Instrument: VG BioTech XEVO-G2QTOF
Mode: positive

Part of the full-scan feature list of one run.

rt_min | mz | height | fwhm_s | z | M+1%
6.59 | 167.068 | 1.7e2 | 3 | - | -
6.59 | 590.286 | 1.6e2 | 1 | - | -
6.59 | 505.290 | 1.5e2 | 1 | - | -
6.59 | 365.134 | 1.4e2 | 2 | - | -
6.59 | 455.261 | 1.3e2 | 1 | - | -
6.60 | 407.291 | 5.1e2 | 3 | - | -
6.60 | 110.020 | 2.5e2 | 9 | - | -
6.60 | 409.312 | 1.9e2 | 1 | - | -
6.60 | 128.947 | 1.6e2 | 3 | - | -
6.60 | 662.244 | 1.5e2 | 6 | - | -
6.60 | 170.088 | 1.3e2 | 2 | - | -
6.60 | 433.236 | 4.7e2 | 7 | - | -
6.60 | 470.265 | 2.7e2 | 7 | - | -
6.60 | 485.254 | 2.0e2 | 7 | - | -
6.60 | 224.164 | 1.6e2 | 1 | - | -
6.60 | 314.143 | 1.6e2 | 1 | - | -
6.60 | 123.079 | 1.6e2 | 2 | - | -
6.61 | 661.267 | 2.0e2 | 3 | - | -
6.61 | 125.094 | 1.8e2 | 2 | - | -
6.61 | 455.272 | 1.7e2 | 2 | - | -
6.61 | 147.928 | 1.4e2 | 1 | - | -
6.61 | 675.383 | 1.3e2 | 2 | - | -
6.61 | 467.238 | 1.3e2 | 3 | - | -
6.61 | 439.287 | 4.5e2 | 4 | - | -
6.61 | 177.053 | 4.1e2 | 2 | - | -
6.61 | 466.229 | 1.8e2 | 3 | - | -
6.61 | 583.218 | 1.3e2 | 2 | - | -
6.61 | 112.017 | 6.1e2 | 15 | - | -
6.61 | 454.266 | 3.4e2 | 3 | - | -
6.61 | 551.241 | 1.9e2 | 1 | - | -
6.61 | 444.322 | 1.5e2 | 2 | - | -
6.62 | 177.057 | 3.2e2 | 3 | - | -
6.62 | 153.126 | 2.9e2 | 3 | - | -
6.62 | 624.292 | 2.4e2 | 1 | - | -
6.62 | 836.419 | 1.9e2 | 2 | - | -
6.62 | 255.210 | 1.7e2 | 1 | - | -
6.62 | 442.305 | 1.6e2 | 3 | - | -
6.62 | 265.152 | 1.3e2 | 1 | - | -
6.62 | 199.987 | 1.2e2 | 1 | - | -
6.62 | 465.228 | 4.0e2 | 2 | - | -
6.62 | 407.299 | 3.0e2 | 3 | - | -
6.62 | 485.245 | 2.3e2 | 1 | - | -
6.62 | 223.171 | 1.5e2 | 3 | - | -
6.62 | 567.229 | 1.4e2 | 3 | - | -
6.62 | 465.239 | 3.1e2 | 3 | - | -
6.62 | 365.143 | 2.7e2 | 4 | - | -
6.62 | 186.982 | 1.3e2 | 2 | - | -
6.63 | 293.214 | 2.4e2 | 6 | - | -
6.63 | 239.200 | 1.3e2 | 2 | - | -
6.63 | 259.206 | 7.3e2 | 4 | - | -
6.63 | 287.236 | 5.2e2 | 8 | - | -
6.63 | 423.283 | 3.3e2 | 2 | - | -
6.63 | 539.216 | 1.3e2 | 1 | - | -
6.63 | 602.319 | 2.3e2 | 1 | - | -
6.63 | 161.133 | 1.8e2 | 4 | - | -
6.63 | 545.256 | 1.4e2 | 2 | - | -
6.64 | 133.101 | 1.5e2 | 15 | - | -
6.64 | 493.185 | 1.4e2 | 2 | - | -
6.64 | 472.278 | 4.7e2 | 4 | - | -
6.64 | 241.195 | 2.9e2 | 2 | - | -
6.64 | 433.252 | 1.6e2 | 2 | - | -
6.65 | 451.246 | 7.9e2 | 3 | 1 | 36
6.65 | 241.200 | 3.0e2 | 2 | - | -
6.65 | 454.261 | 2.6e2 | 3 | - | -
6.65 | 311.202 | 2.4e2 | 4 | - | -
6.65 | 527.238 | 2.3e2 | 1 | - | -
6.65 | 533.223 | 7.3e2 | 4 | - | -
6.65 | 201.163 | 3.3e2 | 10 | - | -
6.65 | 507.209 | 2.8e2 | 1 | - | -
6.65 | 90.505 | 2.6e2 | 3 | - | -
6.65 | 552.224 | 2.2e2 | 3 | - | -
6.65 | 204.182 | 2.0e2 | 3 | - | -
6.65 | 147.114 | 2.4e2 | 2 | - | -
6.65 | 553.252 | 2.1e2 | 3 | - | -
6.65 | 553.232 | 1.6e2 | 5 | - | -
6.65 | 535.222 | 1.4e2 | 4 | - | -
6.66 | 436.250 | 2.5e2 | 2 | - | -
6.66 | 147.117 | 2.0e2 | 3 | - | -
6.66 | 143.069 | 1.6e2 | 4 | - | -
6.66 | 294.194 | 1.5e2 | 3 | - | -
6.66 | 381.128 | 1.5e2 | 4 | - | -
6.66 | 135.116 | 1.4e2 | 12 | - | -
6.66 | 267.171 | 2.9e2 | 5 | - | -
6.69 | 439.282 | 7.3e2 | 4 | 1 | 34
6.69 | 609.264 | 3.5e2 | 5 | - | -
6.69 | 153.126 | 2.6e2 | 4 | - | -
6.69 | 301.216 | 2.4e2 | 4 | - | -
6.69 | 425.314 | 2.4e2 | 5 | - | -
6.69 | 169.976 | 2.0e2 | 13 | - | -
6.69 | 624.284 | 2.0e2 | 6 | - | -
6.69 | 171.099 | 1.9e2 | 5 | - | -
6.69 | 421.271 | 1.9e2 | 5 | - | -
6.69 | 181.121 | 1.8e2 | 5 | - | -
6.69 | 139.109 | 1.7e2 | 2 | - | -
6.69 | 534.209 | 1.6e2 | 3 | - | -
6.69 | 523.200 | 1.4e2 | 4 | - | -
6.69 | 443.306 | 1.4e2 | 7 | - | -
6.69 | 123.080 | 1.3e2 | 7 | - | -
6.69 | 95.084 | 1.3e2 | 6 | - | -
6.70 | 504.295 | 7.2e2 | 5 | - | -
6.70 | 177.055 | 4.0e2 | 6 | - | -
6.70 | 255.209 | 2.7e2 | 4 | - | -
6.70 | 470.258 | 2.5e2 | 6 | - | -
6.70 | 271.244 | 2.3e2 | 8 | - | -
6.70 | 487.269 | 6.7e2 | 6 | - | -
6.70 | 439.267 | 2.7e2 | 6 | - | -
6.70 | 455.279 | 2.1e2 | 3 | - | -
6.70 | 610.276 | 1.5e2 | 5 | - | -
6.70 | 502.282 | 1.4e2 | 5 | - | -
6.72 | 405.276 | 7.9e2 | 4 | - | -
6.72 | 691.275 | 1.6e2 | 5 | - | -
6.72 | 583.227 | 1.4e2 | 8 | - | -
6.73 | 441.311 | 3.4e2 | 5 | - | -
6.73 | 441.292 | 3.4e2 | 6 | - | -
6.73 | 525.240 | 3.1e2 | 8 | - | -
6.73 | 788.328 | 2.9e2 | 4 | 1 | 52
6.73 | 691.258 | 2.3e2 | 4 | - | -
6.73 | 442.308 | 2.0e2 | 3 | - | -
6.73 | 221.188 | 1.4e2 | 7 | - | -
6.73 | 671.349 | 1.4e2 | 3 | - | -
6.74 | 255.206 | 2.9e2 | 5 | - | -
6.74 | 175.149 | 1.9e2 | 6 | - | -
6.74 | 90.503 | 1.8e2 | 6 | - | -
6.74 | 488.266 | 1.7e2 | 6 | - | -
6.74 | 794.430 | 1.7e2 | 6 | - | -
6.74 | 209.155 | 1.3e2 | 9 | - | -
6.75 | 692.259 | 1.8e2 | 4 | - | -
6.75 | 188.957 | 1.4e2 | 6 | - | -
6.75 | 517.225 | 2.1e2 | 3 | - | -
6.75 | 186.956 | 1.6e2 | 20 | - | -
6.75 | 436.258 | 1.5e2 | 6 | - | -
6.76 | 271.239 | 1.7e2 | 6 | - | -
6.77 | 127.041 | 3.1e2 | 6 | - | -
6.77 | 548.320 | 2.8e2 | 4 | - | -
6.77 | 659.235 | 1.4e2 | 4 | - | -
6.78 | 541.224 | 5.7e2 | 5 | 1 | 20
6.78 | 231.050 | 3.8e2 | 5 | - | -
6.78 | 1006.540 | 3.1e2 | 2 | - | -
6.78 | 364.015 | 1.6e2 | 8 | - | -
6.78 | 153.126 | 1.5e2 | 6 | - | -
6.78 | 123.117 | 1.4e2 | 4 | - | -
6.79 | 127.037 | 3.1e2 | 6 | - | -
6.79 | 249.059 | 1.9e2 | 9 | - | -
6.79 | 413.206 | 1.8e2 | 5 | - | -
6.80 | 546.294 | 1.3e2 | 6 | - | -
6.80 | 153.089 | 1.3e2 | 5 | - | -
6.83 | 567.233 | 2.4e2 | 6 | - | -
6.83 | 511.248 | 2.1e2 | 4 | - | -
6.83 | 295.204 | 2.1e2 | 8 | - | -
6.83 | 293.212 | 1.5e2 | 14 | - | -
6.83 | 523.215 | 1.3e2 | 5 | - | -
6.84 | 442.304 | 2.6e2 | 7 | - | -
6.84 | 534.348 | 2.1e2 | 4 | - | -
6.84 | 121.064 | 1.7e2 | 5 | - | -
6.84 | 190.959 | 1.4e2 | 9 | - | -
6.84 | 519.326 | 1.3e2 | 9 | - | -
6.85 | 268.177 | 5.5e2 | 5 | - | -
6.85 | 435.253 | 5.4e2 | 5 | - | -
6.85 | 419.263 | 3.0e2 | 4 | - | -
6.85 | 158.005 | 2.6e2 | 9 | - | -
6.85 | 992.571 | 2.6e2 | 5 | - | -
6.86 | 228.201 | 1.9e2 | 8 | - | -
6.86 | 311.197 | 1.7e2 | 6 | - | -
6.86 | 155.087 | 1.4e2 | 5 | - | -
6.88 | 752.392 | 5.7e2 | 5 | - | -
6.88 | 407.299 | 4.5e2 | 10 | 1 | 40
6.88 | 530.309 | 3.8e2 | 8 | - | -
6.88 | 654.356 | 3.1e2 | 9 | - | -
6.88 | 255.212 | 2.2e2 | 8 | - | -
6.88 | 693.372 | 1.7e2 | 5 | - | -
6.90 | 751.388 | 7.2e2 | 9 | - | -
6.90 | 173.095 | 6.3e2 | 6 | - | -
6.90 | 518.309 | 5.1e2 | 10 | - | -
6.90 | 426.304 | 5.0e2 | 9 | - | -
6.90 | 171.078 | 3.9e2 | 8 | - | -
6.90 | 247.148 | 3.4e2 | 10 | - | -
6.90 | 530.318 | 3.1e2 | 9 | - | -
6.90 | 281.151 | 3.1e2 | 8 | - | -
6.90 | 939.544 | 3.0e2 | 8 | 1 | 21
6.90 | 283.626 | 3.0e2 | 7 | - | -
6.90 | 151.074 | 2.9e2 | 7 | - | -
6.90 | 529.229 | 2.6e2 | 6 | - | -
6.90 | 990.544 | 2.2e2 | 7 | - | -
6.90 | 443.314 | 2.1e2 | 13 | - | -
6.90 | 211.113 | 2.0e2 | 7 | - | -
6.90 | 991.568 | 2.0e2 | 8 | - | -
6.93 | 1015.495 | 2.5e2 | 10 | - | -
6.93 | 509.252 | 1.7e2 | 15 | - | -
6.97 | 487.267 | 3.3e2 | 7 | - | -
6.97 | 263.142 | 2.5e2 | 11 | - | -
6.97 | 689.358 | 1.4e2 | 8 | - | -
6.99 | 184.984 | 2.7e2 | 17 | - | -
6.99 | 441.306 | 2.5e2 | 4 | - | -
6.99 | 429.210 | 2.1e2 | 4 | - | -
6.99 | 158.152 | 1.5e2 | 3 | - | -
6.99 | 163.036 | 1.4e2 | 3 | - | -
6.99 | 111.520 | 1.4e2 | 8 | - | -
7.00 | 303.229 | 2.2e2 | 12 | - | -
7.00 | 184.981 | 2.0e2 | 4 | - | -
7.00 | 530.301 | 2.0e2 | 8 | - | -
7.00 | 183.137 | 1.9e2 | 9 | - | -
7.00 | 91.503 | 1.3e2 | 10 | - | -
7.01 | 301.182 | 3.6e2 | 4 | - | -
7.01 | 514.322 | 2.0e2 | 4 | - | -
7.01 | 466.227 | 1.3e2 | 3 | - | -
7.02 | 454.262 | 3.5e2 | 6 | - | -
7.02 | 504.310 | 3.2e2 | 3 | - | -
7.03 | 509.228 | 7.2e2 | 5 | 1 | 38
7.03 | 158.960 | 4.6e2 | 26 | - | -
7.03 | 454.274 | 4.3e2 | 7 | - | -
7.03 | 455.286 | 3.5e2 | 3 | - | -
7.03 | 203.179 | 3.1e2 | 9 | - | -
7.03 | 470.253 | 2.4e2 | 6 | - | -
7.03 | 400.236 | 1.9e2 | 2 | - | -
7.03 | 423.294 | 2.7e2 | 6 | - | -
7.03 | 185.156 | 2.0e2 | 3 | - | -
7.03 | 488.275 | 1.7e2 | 8 | - | -
7.03 | 995.490 | 1.7e2 | 3 | 1 | 81
7.03 | 223.988 | 1.4e2 | 8 | - | -
7.03 | 165.128 | 1.3e2 | 4 | - | -
7.04 | 455.271 | 2.7e2 | 4 | - | -
7.04 | 533.220 | 2.3e2 | 3 | - | -
7.04 | 974.587 | 1.8e2 | 4 | - | -
7.05 | 437.264 | 2.6e2 | 5 | - | -
7.05 | 184.990 | 2.0e2 | 5 | - | -
7.05 | 405.283 | 1.9e2 | 3 | - | -
7.05 | 142.124 | 1.5e2 | 16 | - | -
7.05 | 203.185 | 1.4e2 | 8 | - | -
7.06 | 399.233 | 2.9e2 | 4 | - | -
7.06 | 130.967 | 2.4e2 | 7 | - | -
7.06 | 511.252 | 2.0e2 | 4 | - | -
7.06 | 221.190 | 1.8e2 | 5 | - | -
7.06 | 611.284 | 1.3e2 | 8 | - | -
7.06 | 147.115 | 1.7e2 | 19 | - | -
7.06 | 503.268 | 1.6e2 | 6 | - | -
7.07 | 365.140 | 2.0e2 | 4 | - | -
7.07 | 163.040 | 1.5e2 | 10 | - | -
7.07 | 539.266 | 1.3e2 | 4 | - | -
7.07 | 510.249 | 1.2e2 | 8 | - | -
7.10 | 511.239 | 2.9e2 | 4 | - | -
7.10 | 529.268 | 2.0e2 | 4 | - | -
7.10 | 214.086 | 1.7e2 | 4 | - | -
7.10 | 188.955 | 1.6e2 | 9 | - | -
7.10 | 128.948 | 1.5e2 | 3 | - | -
7.10 | 624.286 | 1.3e2 | 5 | - | -
7.10 | 139.985 | 3.0e2 | 4 | - | -
7.10 | 567.215 | 2.4e2 | 3 | - | -
7.10 | 425.313 | 1.8e2 | 8 | - | -
7.10 | 190.956 | 1.4e2 | 8 | - | -
7.11 | 449.231 | 5.0e2 | 5 | - | -
7.11 | 529.249 | 3.5e2 | 8 | - | -
7.11 | 1015.501 | 3.4e2 | 6 | - | -
7.11 | 305.123 | 3.1e2 | 5 | - | -
7.11 | 535.351 | 3.1e2 | 6 | - | -
7.11 | 187.097 | 2.8e2 | 7 | - | -
7.11 | 157.100 | 2.4e2 | 6 | - | -
7.11 | 155.085 | 2.1e2 | 3 | - | -
7.11 | 167.147 | 1.4e2 | 8 | - | -
7.13 | 187.093 | 3.0e2 | 5 | - | -
7.13 | 123.079 | 2.7e2 | 4 | - | -
7.15 | 520.331 | 2.9e2 | 5 | - | -
7.15 | 249.159 | 2.6e2 | 5 | - | -
7.15 | 149.931 | 2.0e2 | 7 | - | -
7.15 | 975.553 | 1.9e2 | 11 | - | -
7.15 | 441.299 | 1.6e2 | 4 | - | -
7.15 | 941.561 | 1.6e2 | 4 | - | -
7.15 | 186.958 | 1.5e2 | 7 | - | -
7.15 | 437.253 | 1.5e2 | 4 | - | -
7.15 | 536.346 | 1.3e2 | 4 | - | -
7.16 | 485.262 | 2.9e2 | 6 | - | -
7.16 | 509.221 | 2.6e2 | 10 | - | -
7.16 | 467.243 | 2.6e2 | 6 | - | -
7.16 | 975.521 | 1.5e2 | 3 | - | -
7.16 | 973.547 | 1.4e2 | 3 | - | -
7.17 | 488.295 | 3.3e2 | 4 | - | -
7.17 | 507.299 | 1.9e2 | 4 | - | -
7.17 | 485.242 | 1.6e2 | 4 | - | -
7.17 | 199.174 | 1.6e2 | 6 | - | -
7.17 | 223.987 | 1.5e2 | 6 | - | -
7.17 | 224.157 | 1.4e2 | 11 | - | -
7.17 | 147.926 | 1.3e2 | 6 | - | -
7.18 | 265.153 | 6.0e2 | 5 | 1 | 13
7.18 | 417.237 | 3.5e2 | 2 | - | -
7.18 | 469.264 | 2.6e2 | 6 | - | -
7.20 | 190.959 | 1.3e2 | 4 | - | -
7.23 | 281.149 | 2.0e2 | 7 | - | -
7.23 | 167.141 | 1.6e2 | 14 | - | -
7.23 | 419.264 | 1.6e2 | 6 | - | -
7.23 | 420.259 | 1.3e2 | 5 | - | -
7.25 | 512.302 | 2.6e2 | 6 | - | -
7.25 | 500.300 | 2.5e2 | 5 | - | -
7.25 | 186.982 | 2.1e2 | 6 | - | -
7.25 | 511.254 | 1.4e2 | 4 | - | -
7.26 | 295.202 | 2.3e2 | 6 | - | -
7.26 | 455.266 | 1.6e2 | 6 | - | -
7.26 | 491.238 | 1.4e2 | 7 | - | -
7.27 | 490.316 | 3.3e2 | 3 | - | -
7.27 | 111.522 | 2.4e2 | 13 | - | -
7.27 | 397.216 | 1.5e2 | 6 | - | -
7.28 | 130.967 | 1.4e2 | 3 | - | -
7.29 | 267.169 | 3.1e2 | 7 | - | -
7.29 | 455.279 | 3.0e2 | 2 | - | -
7.29 | 511.235 | 2.1e2 | 1 | - | -
7.30 | 731.356 | 4.2e2 | 3 | - | -
7.30 | 608.297 | 2.3e2 | 2 | - | -
7.31 | 507.220 | 4.2e2 | 1 | - | -
7.31 | 511.244 | 1.7e2 | 4 | - | -
7.31 | 424.298 | 1.4e2 | 2 | - | -
7.31 | 407.296 | 1.4e2 | 4 | - | -
7.31 | 128.950 | 1.3e2 | 4 | - | -
7.31 | 731.373 | 3.9e2 | 3 | 1 | 58
7.31 | 142.121 | 2.2e2 | 3 | - | -
7.31 | 143.039 | 1.8e2 | 3 | - | -
7.31 | 113.015 | 1.7e2 | 2 | - | -
7.31 | 297.225 | 1.6e2 | 2 | - | -
7.31 | 186.951 | 1.5e2 | 8 | - | -
7.31 | 139.991 | 1.3e2 | 2 | - | -
7.31 | 411.321 | 1.3e2 | 2 | - | -
7.32 | 671.349 | 2.0e2 | 3 | - | -
7.32 | 671.335 | 2.2e2 | 2 | - | -
7.32 | 190.957 | 1.8e2 | 10 | - | -
7.32 | 130.964 | 1.6e2 | 2 | - | -
7.33 | 139.987 | 3.0e2 | 3 | - | -
7.33 | 156.992 | 2.2e2 | 3 | - | -
7.33 | 228.268 | 1.8e2 | 2 | - | -
7.33 | 488.302 | 1.3e2 | 1 | - | -
7.33 | 184.984 | 4.2e2 | 16 | - | -
7.33 | 453.267 | 2.1e2 | 4 | - | -
7.33 | 509.231 | 1.8e2 | 2 | - | -
7.33 | 153.123 | 1.7e2 | 3 | - | -
7.34 | 283.171 | 3.9e2 | 1 | - | -
7.34 | 434.241 | 1.5e2 | 2 | - | -
7.34 | 532.326 | 1.4e2 | 1 | - | -
7.34 | 230.248 | 2.9e2 | 4 | - | -
7.34 | 110.020 | 3.5e2 | 4 | - | -
7.34 | 435.258 | 3.1e2 | 1 | - | -
7.34 | 102.012 | 1.4e2 | 5 | - | -
7.34 | 188.953 | 1.4e2 | 3 | - | -
7.35 | 223.986 | 1.8e2 | 5 | - | -
7.35 | 293.246 | 5.1e2 | 4 | 1 | 30
7.35 | 469.262 | 2.3e2 | 3 | - | -
7.35 | 486.299 | 2.2e2 | 6 | - | -
7.35 | 188.959 | 2.1e2 | 2 | - | -
7.35 | 287.239 | 2.0e2 | 4 | - | -
7.35 | 142.120 | 1.6e2 | 2 | - | -
7.35 | 251.196 | 1.5e2 | 3 | - | -
7.35 | 112.518 | 1.5e2 | 3 | - | -
7.36 | 323.255 | 3.3e2 | 4 | - | -
7.36 | 608.295 | 1.9e2 | 5 | - | -
7.36 | 503.269 | 1.8e2 | 4 | - | -
7.36 | 91.501 | 1.3e2 | 4 | - | -
7.38 | 305.243 | 2.2e2 | 5 | - | -
7.38 | 532.318 | 1.5e2 | 3 | - | -
7.38 | 544.282 | 1.4e2 | 3 | - | -
7.38 | 171.147 | 1.3e2 | 4 | - | -
7.38 | 169.978 | 1.3e2 | 6 | - | -
7.39 | 534.343 | 4.7e2 | 4 | - | -
7.39 | 467.244 | 1.5e2 | 5 | - | -
7.40 | 284.615 | 4.9e2 | 4 | - | -
7.40 | 454.259 | 3.9e2 | 6 | - | -
7.40 | 455.275 | 1.5e2 | 5 | - | -
7.40 | 504.289 | 1.5e2 | 6 | - | -
7.40 | 285.189 | 1.3e2 | 6 | - | -
7.41 | 471.272 | 7.5e2 | 7 | - | -
7.41 | 527.241 | 6.2e2 | 7 | 1 | 32
7.41 | 169.087 | 3.7e2 | 5 | - | -
7.41 | 90.506 | 3.0e2 | 2 | - | -
7.41 | 111.521 | 2.9e2 | 4 | - | -
7.41 | 472.283 | 2.4e2 | 5 | - | -
7.41 | 454.283 | 1.8e2 | 5 | - | -
7.42 | 517.235 | 1.5e2 | 5 | - | -
7.43 | 265.159 | 6.1e2 | 8 | - | -
7.43 | 454.267 | 5.1e2 | 5 | - | -
7.43 | 423.287 | 5.1e2 | 4 | - | -
7.43 | 509.230 | 4.5e2 | 5 | - | -
7.43 | 283.167 | 2.7e2 | 4 | - | -
7.44 | 156.992 | 1.7e2 | 2 | - | -
7.44 | 223.098 | 1.4e2 | 3 | - | -
7.44 | 266.159 | 1.4e2 | 5 | - | -
7.44 | 489.315 | 1.3e2 | 4 | - | -
7.45 | 516.334 | 4.8e2 | 3 | - | -
7.45 | 169.084 | 3.9e2 | 14 | - | -
7.45 | 186.981 | 1.8e2 | 3 | - | -
7.46 | 958.583 | 1.3e2 | 3 | - | -
7.46 | 197.152 | 1.2e2 | 4 | - | -
7.46 | 516.343 | 2.4e2 | 3 | - | -
7.47 | 224.164 | 2.8e2 | 8 | - | -
7.47 | 130.964 | 1.6e2 | 7 | - | -
7.48 | 516.326 | 4.8e2 | 1 | - | -
7.48 | 169.974 | 2.0e2 | 3 | - | -
7.48 | 158.001 | 6.4e2 | 6 | - | -
7.48 | 188.957 | 2.3e2 | 4 | - | -
7.48 | 130.968 | 1.8e2 | 4 | - | -
7.49 | 110.019 | 2.4e2 | 6 | - | -
7.49 | 156.988 | 1.3e2 | 5 | - | -
7.50 | 441.302 | 3.0e2 | 5 | - | -
7.50 | 387.178 | 2.2e2 | 5 | - | -
7.50 | 153.132 | 1.5e2 | 7 | - | -
7.50 | 388.182 | 1.3e2 | 2 | - | -
7.52 | 295.227 | 2.6e2 | 3 | - | -
